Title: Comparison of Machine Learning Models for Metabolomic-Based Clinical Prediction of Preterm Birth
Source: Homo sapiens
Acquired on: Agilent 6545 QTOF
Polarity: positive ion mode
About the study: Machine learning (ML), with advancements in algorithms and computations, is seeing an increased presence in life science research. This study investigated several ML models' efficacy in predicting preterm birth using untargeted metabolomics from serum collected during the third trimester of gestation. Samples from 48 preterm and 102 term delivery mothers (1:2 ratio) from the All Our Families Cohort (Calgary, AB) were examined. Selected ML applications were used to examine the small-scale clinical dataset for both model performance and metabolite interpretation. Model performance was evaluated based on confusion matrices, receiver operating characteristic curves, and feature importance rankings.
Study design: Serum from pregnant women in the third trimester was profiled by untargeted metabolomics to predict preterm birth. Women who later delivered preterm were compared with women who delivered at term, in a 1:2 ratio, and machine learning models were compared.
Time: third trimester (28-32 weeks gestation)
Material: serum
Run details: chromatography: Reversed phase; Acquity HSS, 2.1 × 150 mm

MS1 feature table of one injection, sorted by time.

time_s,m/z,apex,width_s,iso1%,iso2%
603,505.310,1.0e3,4,58,-
603,465.819,4.4e3,15,47,-
603,523.249,2.0e3,9,29,-
603,331.222,8.4e2,4,-,-
603,329.207,3.9e3,3,17,-
603,504.308,1.2e3,3,-,-
604,140.068,3.2e3,2,-,-
604,462.304,9.6e2,3,-,-
604,603.297,2.4e3,3,21,-
604,674.503,2.3e3,10,33,-
604,605.407,1.5e3,15,44,-
604,962.592,1.8e3,2,41,-
604,457.305,1.1e3,14,-,-
605,296.145,2.1e3,7,-,-
605,595.255,1.0e3,8,49,-
605,297.146,5.0e3,6,34,-
605,298.144,2.2e3,6,33,-
605,534.292,1.9e3,6,42,23
605,276.633,1.9e3,6,31,-
605,526.302,1.8e3,5,49,-
605,269.643,1.0e3,6,-,-
605,280.171,9.8e2,4,-,-
606,762.978,5.4e3,3,81,-
606,524.298,4.3e3,4,51,-
606,580.290,2.9e3,6,22,-
606,523.297,2.2e3,5,42,-
606,522.795,1.9e3,5,49,-
606,771.964,1.6e3,3,64,-
606,799.979,1.3e3,5,85,-
606,525.798,1.1e3,5,-,-
606,598.265,9.8e2,6,-,-
606,459.246,1.3e3,6,-,-
606,275.632,1.1e3,7,31,-
607,525.297,2.2e3,5,-,-
607,295.642,1.9e3,7,31,-
607,913.605,1.9e3,8,-,-
607,796.971,1.1e3,5,89,-
607,540.319,4.1e3,4,47,-
607,787.985,1.1e3,4,81,-
607,549.306,9.5e2,4,56,-
